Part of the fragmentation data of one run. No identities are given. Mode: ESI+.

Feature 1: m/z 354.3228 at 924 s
    354.3177,25
    332.3051,25
    331.3020,100
    314.2945,18
    313.2925,62
    295.2812,23
    147.0842,11
    131.0888,26
    117.0735,19
    113.0781,18
    101.0422,10
    99.0624,20
    77.0058,15
    75.0260,10

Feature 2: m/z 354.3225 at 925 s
    354.3192,28
    332.3042,27
    331.3027,100
    314.2935,17
    313.2924,68
    295.2824,29
    147.0830,9
    131.0887,27
    117.0731,23
    113.0781,29
    101.0421,9
    99.0626,23
    77.0057,11
    75.0264,10

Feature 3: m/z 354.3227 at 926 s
    332.3051,30
    331.3023,100
    314.2950,20
    313.2925,75
    295.2820,27
    131.0887,34
    129.0730,9
    127.0956,10
    117.0734,29
    113.0783,31
    101.0408,13
    99.0628,29
    77.0056,19
    75.0266,10

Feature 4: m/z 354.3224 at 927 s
    354.3172,29
    332.3056,28
    331.3028,100
    314.2943,18
    313.2917,73
    295.2812,34
    147.0839,12
    131.0888,33
    117.0730,30
    113.0785,32
    101.0415,13
    99.0621,24
    77.0052,16
    75.0263,14

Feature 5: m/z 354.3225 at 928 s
    354.3189,33
    333.3026,10
    332.3054,32
    331.3021,100
    314.2954,20
    313.2923,67
    295.2823,28
    147.0836,12
    131.0888,27
    117.0731,23
    113.0780,29
    99.0627,29
    77.0060,16
    75.0274,11

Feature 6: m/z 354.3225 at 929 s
    354.3181,34
    332.3050,29
    331.3029,100
    314.2965,17
    313.2923,65
    295.2812,27
    147.0827,10
    131.0892,25
    117.0726,26
    113.0783,28
    101.0418,11
    99.0625,20
    77.0059,14
    75.0262,11

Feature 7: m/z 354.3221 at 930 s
    354.3195,26
    332.3051,25
    331.3023,100
    314.2938,19
    313.2918,70
    295.2812,25
    147.0841,10
    131.0893,28
    117.0733,24
    113.0778,27
    101.0415,11
    99.0623,22
    77.0057,17
    75.0272,12

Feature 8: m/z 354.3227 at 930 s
    332.3043,31
    331.3032,100
    314.2949,20
    313.2927,63
    295.2804,27
    147.0844,11
    131.0888,24
    127.0942,10
    117.0727,23
    113.0783,25
    101.0419,10
    99.0627,22
    77.0061,14
    75.0263,12

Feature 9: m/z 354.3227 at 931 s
    354.3189,27
    332.3048,26
    331.3023,100
    314.2935,17
    313.2918,65
    296.2845,8
    295.2809,25
    131.0888,24
    117.0733,24
    113.0786,24
    101.0421,10
    99.0628,21
    77.0058,14
    75.0261,10

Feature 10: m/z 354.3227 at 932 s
    354.3187,31
    332.3062,25
    331.3024,100
    314.2947,20
    313.2924,67
    296.2846,9
    295.2816,27
    131.0884,22
    117.0731,21
    113.0777,18
    101.0421,10
    99.0628,22
    77.0059,14
    75.0265,9

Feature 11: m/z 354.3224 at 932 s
    354.3183,29
    332.3050,25
    331.3022,100
    314.2950,16
    313.2925,66
    295.2818,28
    147.0862,10
    131.0891,30
    117.0729,25
    113.0781,25
    99.0629,23
    95.0165,10
    77.0062,12
    75.0263,11

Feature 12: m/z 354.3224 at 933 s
    354.3187,29
    333.3016,9
    332.3051,26
    331.3021,100
    314.2946,17
    313.2915,70
    296.2859,8
    295.2822,24
    147.0837,9
    131.0882,22
    117.0729,20
    113.0783,20
    99.0628,19
    77.0055,10

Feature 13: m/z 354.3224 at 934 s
    354.3188,31
    332.3042,27
    331.3029,100
    314.2925,18
    313.2922,67
    295.2794,21
    147.0831,11
    131.0885,25
    117.0730,18
    113.0788,16
    101.0421,11
    99.0627,19
    95.0162,9
    77.0067,10

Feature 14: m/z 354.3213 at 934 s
    354.3172,19
    333.3035,9
    332.3056,21
    331.3024,100
    314.2961,15
    313.2942,49
    295.2825,15
    131.0876,18
    127.0932,12
    117.0730,19
    113.0776,22
    101.0414,8
    99.0632,17
    77.0056,9

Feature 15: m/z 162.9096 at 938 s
    161.0240,9
    159.0728,12
    158.1537,100
    148.9584,8
    131.0498,11
    130.9522,9
    128.9485,10
    125.9662,9
    124.0878,36
    117.9586,10
    116.9758,9
    115.9639,15
    101.0019,20
    90.9765,20

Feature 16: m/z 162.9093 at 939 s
    159.1601,13
    158.1882,22
    158.1541,100
    150.0553,9
    148.9616,12
    135.0583,7
    133.9734,8
    132.9761,8
    126.0778,8
    119.9632,9
    115.9624,11
    114.9549,16
    102.0893,9
    90.9776,11

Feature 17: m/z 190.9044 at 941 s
    186.2181,34
    167.0713,58
    163.9671,52
    151.9512,38
    150.9658,36
    147.9318,34
    145.9530,61
    145.1049,39
    135.0436,67
    134.9605,58
    118.9504,46
    117.9578,47
    116.9519,100
    107.0545,33

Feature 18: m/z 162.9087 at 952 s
    162.9066,9
    159.1568,9
    158.1537,100
    158.0878,12
    143.9760,9
    132.9673,9
    124.0841,12
    118.9634,9
    117.9584,16
    117.9393,13
    116.9699,7
    107.0497,7
    102.0927,17
    84.9583,11

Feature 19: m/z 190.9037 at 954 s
    189.1104,45
    172.0876,32
    167.0703,55
    163.9655,35
    163.1203,38
    154.9684,32
    153.9601,31
    147.9561,28
    145.9549,91
    145.1053,43
    135.0461,48
    134.9612,67
    117.9578,56
    116.9513,100

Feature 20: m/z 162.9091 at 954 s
    159.9768,7
    159.1574,11
    158.1864,7
    158.1544,100
    158.0958,7
    156.9917,6
    142.9685,8
    141.0931,6
    135.9730,6
    133.9583,7
    132.9637,12
    124.0860,26
    116.9725,16
    90.9770,17

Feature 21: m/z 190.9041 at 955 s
    167.0679,60
    163.1194,46
    154.9737,46
    153.9621,41
    150.9566,47
    145.9537,100
    145.9268,48
    135.9271,67
    135.0444,42
    134.9605,46
    118.9701,74
    118.9453,43
    117.9610,65
    116.9532,98

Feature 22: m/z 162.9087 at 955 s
    162.9080,13
    161.0725,5
    158.1547,100
    158.0999,7
    148.0826,5
    126.9689,6
    125.0864,7
    124.0851,8
    119.9796,5
    118.9643,7
    117.9616,9
    116.9736,13
    115.9636,10
    102.0936,7

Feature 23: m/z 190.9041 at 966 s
    189.1115,58
    167.0728,61
    163.9642,66
    153.9335,31
    150.0969,31
    145.9553,77
    142.9911,27
    141.9827,26
    135.0438,40
    134.9614,31
    123.9668,33
    118.9679,45
    117.9591,100
    116.9506,100

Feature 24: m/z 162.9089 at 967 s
    162.9063,12
    161.1074,6
    159.1582,7
    158.1546,100
    148.9594,9
    143.9703,12
    135.9692,11
    128.9604,7
    124.0865,23
    119.9636,7
    116.0687,9
    115.9661,18
    102.0900,12
    101.0034,9

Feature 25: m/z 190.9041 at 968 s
    189.1174,33
    178.9034,24
    163.9848,26
    163.9655,27
    163.1124,29
    155.9782,26
    145.9531,97
    145.9341,24
    135.0426,35
    134.9631,100
    121.9656,30
    118.9660,39
    117.9592,76
    116.9509,54

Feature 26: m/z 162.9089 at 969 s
    162.9099,26
    161.1000,14
    159.1551,25
    158.1545,100
    148.9603,9
    142.9653,8
    135.9738,10
    124.0878,14
    117.9630,26
    116.9734,21
    115.9653,35
    114.9572,13
    102.0928,7
    90.9756,14

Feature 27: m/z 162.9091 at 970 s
    162.9077,15
    160.0963,13
    159.1576,21
    158.9626,9
    158.1543,100
    158.0892,6
    143.9558,8
    142.9650,8
    126.9664,7
    125.0853,7
    124.0872,14
    115.9619,15
    102.0919,10
    90.9796,9

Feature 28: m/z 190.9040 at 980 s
    190.9049,36
    189.1185,54
    188.0753,33
    187.1024,74
    186.2204,68
    163.9653,39
    145.9567,100
    135.9700,39
    135.0439,52
    120.0828,33
    118.9694,66
    118.9486,52
    117.9597,97
    116.9524,83

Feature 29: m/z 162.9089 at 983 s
    159.1593,13
    158.1545,100
    150.0797,6
    147.0414,7
    142.9718,9
    134.9730,6
    124.0865,15
    119.9754,8
    119.9577,8
    116.9718,12
    115.9615,9
    102.9988,8
    101.0048,8
    90.9792,16

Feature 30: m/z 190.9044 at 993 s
    186.1849,21
    163.9677,80
    154.9679,28
    145.9561,34
    135.0533,19
    134.9639,58
    128.9637,18
    121.9577,16
    118.9704,48
    117.9584,100
    116.9521,90
    115.9644,21
    95.0491,17
    93.0706,31

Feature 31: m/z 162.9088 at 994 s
    162.9076,11
    159.1563,15
    159.0848,6
    158.1537,100
    158.0852,8
    149.0757,5
    149.0249,6
    147.0820,6
    118.9640,9
    117.9592,8
    116.9699,5
    115.9662,13
    114.9580,11
    90.9743,9

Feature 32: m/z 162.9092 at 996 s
    159.1635,17
    158.1535,100
    158.1028,11
    149.0193,6
    148.9620,10
    143.9552,6
    124.0869,17
    117.9608,19
    116.9725,10
    116.9511,7
    116.0718,7
    115.9616,16
    114.9555,8
    102.0903,16

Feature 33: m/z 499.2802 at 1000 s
    499.2751,100
    477.2915,3
    475.3957,2
    455.3120,2
    422.2292,2
    421.2280,4
    366.1726,5
    365.2062,2
    365.1687,13
    310.1078,2
    309.1033,3
    284.8144,5
    253.0437,1
    162.9067,2

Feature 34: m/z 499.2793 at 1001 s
    499.2751,100
    478.2949,1
    477.2933,2
    422.2293,2
    421.2321,6
    367.1717,1
    366.1714,5
    365.1671,13
    310.1086,1
    309.1076,4
    284.8159,1
    253.0434,2
    190.9019,1
    162.9074,1

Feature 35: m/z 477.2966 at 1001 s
    475.3956,3
    422.2358,5
    421.2292,18
    383.1771,4
    367.1752,3
    366.1713,23
    365.1678,100
    327.1154,3
    310.1089,14
    309.1061,67
    254.0493,4
    253.0430,36
    147.1175,5
    91.0549,3

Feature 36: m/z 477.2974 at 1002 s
    475.3979,5
    422.2312,5
    421.2305,18
    367.1723,3
    366.1706,28
    365.1684,100
    327.1157,4
    310.1076,13
    309.1057,59
    254.0476,5
    253.0432,28
    171.0148,3
    147.1173,4

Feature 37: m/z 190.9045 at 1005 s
    190.9025,20
    189.1218,32
    187.0954,34
    165.9577,21
    163.9669,19
    147.9515,23
    146.9552,19
    145.9551,100
    135.1140,17
    135.0422,15
    134.9623,32
    118.9478,18
    117.9601,33
    116.9519,36

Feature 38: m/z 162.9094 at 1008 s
    162.9060,11
    160.0764,6
    159.1589,10
    158.1547,100
    155.9736,6
    148.9629,6
    124.0863,14
    118.9685,5
    117.9633,9
    116.9725,11
    115.9654,9
    103.0975,5
    102.0916,12
    90.9759,13

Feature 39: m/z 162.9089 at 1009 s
    162.9062,8
    161.1048,11
    158.9485,5
    158.1541,100
    148.9627,5
    135.9733,6
    132.9649,7
    124.0860,28
    118.9639,7
    117.9584,6
    116.9537,5
    115.9646,11
    102.0920,23
    90.9778,8

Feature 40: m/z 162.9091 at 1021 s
    162.9073,16
    159.1590,21
    158.1535,100
    148.9677,8
    148.0948,5
    140.0833,6
    125.0916,12
    125.0685,8
    124.0849,22
    116.9522,12
    115.9622,24
    114.9566,10
    102.0925,10
    90.9778,20

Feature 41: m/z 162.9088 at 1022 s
    162.9098,17
    159.1589,19
    158.1542,100
    158.0987,9
    148.9623,9
    125.0898,6
    124.0865,17
    121.0299,6
    117.9593,6
    116.9732,16
    114.9545,12
    105.0321,6
    102.0927,17
    90.9757,11

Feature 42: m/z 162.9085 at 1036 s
    162.9100,8
    159.1580,17
    159.0774,6
    158.1777,9
    158.1534,100
    158.1046,11
    143.9627,12
    124.0880,24
    116.9712,7
    115.9633,8
    114.9567,11
    102.0912,11
    98.9617,6
    90.9779,24

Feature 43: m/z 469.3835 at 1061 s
    469.3776,100
    467.4165,2
    467.3637,2
    453.8045,2
    391.3065,4
    288.1774,3
    287.1776,28
    218.9469,1
    190.9015,5
    171.0155,3
    162.9980,2
    162.9051,1
    137.0104,3
    104.9706,3

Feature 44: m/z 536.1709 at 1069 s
    505.1029,16
    503.1079,31
    499.2764,23
    415.0364,34
    359.0275,16
    300.0620,30
    299.3059,27
    299.0626,100
    282.2787,56
    282.0530,16
    281.2983,21
    281.0517,46
    167.0549,24
    149.0449,28

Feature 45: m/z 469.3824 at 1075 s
    469.3767,100
    467.3728,3
    467.2954,2
    465.2195,2
    465.1660,2
    301.1379,2
    288.1712,2
    287.1735,24
    190.9041,6
    163.0009,2
    121.0132,2
    117.9618,1
    104.9750,1
    82.9935,3

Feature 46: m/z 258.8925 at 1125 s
    257.1340,44
    255.1228,11
    243.8833,12
    239.9957,15
    238.0007,33
    233.9003,10
    219.9892,10
    215.9767,16
    194.0112,22
    190.9682,9
    184.9749,11
    175.9994,22
    120.9888,11
    90.9770,100

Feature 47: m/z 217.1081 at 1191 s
    217.1056,100
    215.2560,8
    215.1258,10
    214.2530,41
    214.1340,9
    214.1226,9
    213.1408,14
    213.1140,27
    212.1198,19
    198.9589,4
    180.9680,5
    90.9770,20
    82.9463,8
    80.9489,16

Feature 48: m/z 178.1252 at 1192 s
    178.1239,8
    159.9703,54
    141.9597,100
    140.9616,14
    139.9638,8
    133.9295,8
    131.9752,9
    131.9301,7
    130.9673,7
    113.9641,24
    112.9571,7
    97.9691,25
    96.9722,6
    72.9377,12

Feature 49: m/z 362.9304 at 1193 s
    336.8031,59
    318.7935,62
    282.8860,72
    280.8878,41
    266.8743,74
    264.8750,64
    250.8635,44
    248.9016,100
    248.8677,39
    246.8605,77
    230.8911,53
    218.8663,47
    178.9494,52
    139.9929,46

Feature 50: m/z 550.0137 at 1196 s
    539.4967,4
    539.0044,5
    538.5017,20
    528.9921,4
    527.9917,13
    527.4948,26
    526.9945,100
    525.9940,6
    517.9866,4
    508.9841,14
    470.9886,4
    133.9709,28
    115.9599,65
    113.9638,9

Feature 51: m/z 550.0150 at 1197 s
    538.9998,6
    538.4997,18
    536.9927,4
    527.9959,14
    527.4949,30
    526.9946,100
    525.9990,7
    517.9833,5
    508.9825,15
    470.9931,5
    133.9706,24
    116.9620,3
    115.9602,66
    113.9638,8

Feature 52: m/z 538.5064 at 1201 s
    507.5027,52
    498.9984,28
    498.4950,100
    493.1175,16
    480.4829,54
    451.4964,29
    442.7415,16
    442.4847,22
    336.8062,22
    320.8334,24
    318.7947,15
    150.9685,16
    133.9701,15
    115.9594,17

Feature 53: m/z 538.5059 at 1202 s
    507.5002,75
    499.0000,37
    498.4999,100
    493.1194,15
    480.4871,61
    475.1149,20
    451.4967,42
    424.4868,13
    320.8342,16
    302.8261,21
    168.9815,15
    115.9622,12
    95.0110,26
    58.9614,11

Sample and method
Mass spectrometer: Maxis II HD Bruker q-TOF
Study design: A spectral library dataset of NIH natural products plate 15 acquired with different MS/MS precursor filtering (isolation) windows from 0.5 to 10 Da. The design tests how window width affects acquisition; blanks are included.
Sample: run type: blank; method: filtering window 10 Da
Dataset: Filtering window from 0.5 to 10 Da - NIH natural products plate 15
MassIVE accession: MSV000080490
